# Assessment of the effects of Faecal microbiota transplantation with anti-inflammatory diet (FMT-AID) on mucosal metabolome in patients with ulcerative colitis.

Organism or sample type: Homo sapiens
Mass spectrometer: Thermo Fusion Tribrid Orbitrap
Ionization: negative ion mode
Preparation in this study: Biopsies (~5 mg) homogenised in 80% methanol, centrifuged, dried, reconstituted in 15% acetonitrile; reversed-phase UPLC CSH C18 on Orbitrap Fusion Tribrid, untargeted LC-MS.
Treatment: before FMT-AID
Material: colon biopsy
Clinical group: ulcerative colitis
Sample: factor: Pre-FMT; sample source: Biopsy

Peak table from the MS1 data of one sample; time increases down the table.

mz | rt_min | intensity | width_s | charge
436.173 | 7.44 | 3.9e4 | 11 | -
306.062 | 7.44 | 2.0e4 | 48 | -
248.104 | 7.44 | 1.8e4 | 7 | -
196.985 | 7.44 | 1.1e4 | 18 | -
230.103 | 7.44 | 1.1e4 | 12 | -
299.924 | 7.44 | 6.9e3 | 9 | -
563.141 | 7.47 | 1.0e5 | 9 | 1
172.098 | 7.47 | 9.1e4 | 11 | -
202.109 | 7.47 | 2.4e4 | 11 | -
440.252 | 7.47 | 1.1e4 | 9 | -
383.230 | 7.47 | 1.1e4 | 16 | -
211.918 | 7.47 | 7.7e3 | 28 | -
192.067 | 7.50 | 5.0e4 | 11 | -
280.938 | 7.50 | 1.9e4 | 71 | -
357.215 | 7.50 | 1.7e4 | 37 | -
344.219 | 7.50 | 1.4e4 | 16 | -
174.056 | 7.50 | 1.1e4 | 16 | -
441.236 | 7.50 | 1.0e4 | 14 | -
194.051 | 7.50 | 8.8e3 | 12 | -
181.992 | 7.53 | 7.3e4 | 76 | -
275.104 | 7.53 | 3.1e4 | 9 | -
358.199 | 7.53 | 3.1e4 | 20 | -
621.279 | 7.53 | 2.7e4 | 7 | -
324.013 | 7.53 | 2.4e4 | 48 | -
340.224 | 7.53 | 2.3e4 | 12 | -
472.278 | 7.53 | 1.2e4 | 7 | -
138.980 | 7.53 | 1.2e4 | 158 | -
209.082 | 7.53 | 9.7e3 | 16 | -
330.204 | 7.56 | 5.9e4 | 9 | -
91.013 | 7.56 | 4.0e4 | 25 | -
528.304 | 7.56 | 3.4e4 | 7 | -
300.193 | 7.56 | 3.4e4 | 18 | -
319.096 | 7.56 | 3.3e4 | 14 | -
439.209 | 7.56 | 1.8e4 | 7 | -
314.209 | 7.56 | 1.7e4 | 16 | -
543.279 | 7.56 | 1.4e4 | 7 | -
295.014 | 7.59 | 1.1e5 | 9 | -
353.101 | 7.59 | 9.6e4 | 9 | 1
389.124 | 7.59 | 8.8e4 | 9 | 1
525.236 | 7.59 | 8.7e4 | 14 | 1
119.050 | 7.59 | 8.3e4 | 9 | -
247.119 | 7.59 | 5.9e4 | 9 | -
301.031 | 7.59 | 5.9e4 | 9 | -
247.978 | 7.59 | 4.6e4 | 9 | -
223.014 | 7.59 | 3.8e4 | 7 | -
309.978 | 7.59 | 3.3e4 | 7 | -
363.001 | 7.59 | 3.3e4 | 7 | -
264.981 | 7.59 | 2.8e4 | 7 | -
237.058 | 7.59 | 2.5e4 | 7 | -
382.091 | 7.59 | 2.1e4 | 7 | -
369.018 | 7.59 | 2.1e4 | 7 | -
277.069 | 7.59 | 2.0e4 | 7 | -
191.052 | 7.59 | 1.5e4 | 7 | -
253.072 | 7.59 | 1.3e4 | 11 | -
430.989 | 7.59 | 1.3e4 | 7 | -
299.150 | 7.59 | 1.2e4 | 32 | -
287.040 | 7.59 | 1.1e4 | 9 | -
165.032 | 7.62 | 3.2e4 | 11 | -
209.046 | 7.62 | 2.5e4 | 11 | -
632.378 | 7.62 | 2.4e4 | 9 | -
393.119 | 7.62 | 2.1e4 | 7 | -
165.080 | 7.62 | 1.4e4 | 11 | -
262.025 | 7.62 | 1.3e4 | 7 | -
194.051 | 7.62 | 1.2e4 | 9 | -
99.045 | 7.62 | 7.0e3 | 37 | -
278.107 | 7.65 | 5.3e4 | 14 | -
334.025 | 7.65 | 4.1e4 | 7 | -
340.042 | 7.65 | 4.0e4 | 9 | -
227.129 | 7.65 | 2.8e4 | 9 | -
289.044 | 7.65 | 2.5e4 | 7 | -
206.046 | 7.65 | 2.3e4 | 37 | -
158.061 | 7.65 | 1.5e4 | 11 | -
300.055 | 7.65 | 1.2e4 | 11 | -
244.119 | 7.65 | 1.1e4 | 11 | -
165.030 | 7.65 | 1.0e4 | 7 | -
131.947 | 7.65 | 8.3e3 | 12 | -
408.029 | 7.65 | 8.2e3 | 7 | -
103.003 | 7.65 | 7.6e3 | 32 | -
649.251 | 7.68 | 1.1e5 | 21 | 1
283.119 | 7.68 | 4.5e4 | 16 | -
763.369 | 7.68 | 4.0e4 | 5 | -
674.373 | 7.68 | 2.9e4 | 7 | -
431.230 | 7.68 | 2.8e4 | 16 | -
332.041 | 7.68 | 2.2e4 | 69 | -
700.353 | 7.68 | 2.1e4 | 7 | -
264.088 | 7.68 | 1.4e4 | 12 | -
194.075 | 7.68 | 8.4e3 | 11 | -
438.979 | 7.68 | 7.5e3 | 39 | -
142.929 | 7.68 | 6.8e3 | 20 | -
208.062 | 7.71 | 1.1e5 | 34 | -
431.098 | 7.71 | 9.0e4 | 7 | 1
206.082 | 7.71 | 8.9e4 | 11 | -
872.384 | 7.71 | 5.5e4 | 7 | -
236.093 | 7.71 | 5.3e4 | 9 | -
555.315 | 7.71 | 1.5e4 | 7 | -
717.238 | 7.71 | 9.5e3 | 20 | -
85.029 | 7.71 | 7.4e3 | 11 | -
157.051 | 7.74 | 9.7e4 | 9 | -
245.093 | 7.74 | 4.3e4 | 21 | -
338.172 | 7.74 | 3.2e4 | 11 | -
